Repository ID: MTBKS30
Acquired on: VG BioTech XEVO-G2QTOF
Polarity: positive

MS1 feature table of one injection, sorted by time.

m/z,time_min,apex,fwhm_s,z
254.155,12.32,4.0e2,2,-
367.195,12.32,2.9e2,1,-
234.964,12.33,6.8e2,2,-
236.145,12.33,3.9e2,2,-
130.158,12.33,4.3e2,3,-
146.980,12.33,4.3e2,2,-
234.969,12.33,2.9e2,1,-
236.958,12.33,5.0e2,1,-
171.148,12.33,4.9e2,2,-
365.173,12.33,3.4e2,1,-
153.140,12.34,4.3e2,2,-
231.100,12.34,3.4e2,1,-
335.192,12.34,3.3e2,1,-
353.209,12.34,4.0e2,1,-
354.410,12.34,3.5e2,1,-
289.137,12.34,4.0e2,2,-
236.141,12.34,3.6e2,3,-
146.978,12.34,3.8e2,3,-
153.137,12.35,5.5e2,4,-
365.166,12.35,3.8e2,1,-
289.142,12.35,3.9e2,3,-
236.965,12.35,3.9e2,1,-
525.237,12.36,3.4e2,1,-
85.079,12.36,6.4e2,1,-
367.185,12.36,3.7e2,2,-
171.149,12.36,4.5e2,3,-
240.162,12.36,3.1e2,1,-
234.962,12.37,5.9e2,3,-
351.189,12.37,5.7e2,1,-
349.179,12.37,4.2e2,1,-
349.174,12.37,5.1e2,1,-
153.141,12.38,3.3e2,1,-
335.196,12.38,4.8e2,1,-
525.218,12.39,3.9e2,3,-
153.139,12.39,4.4e2,1,-
236.961,12.39,5.9e2,1,-
351.193,12.39,3.4e2,2,-
153.136,12.40,5.7e2,1,-
289.141,12.41,6.4e2,2,-
153.139,12.41,6.0e2,2,-
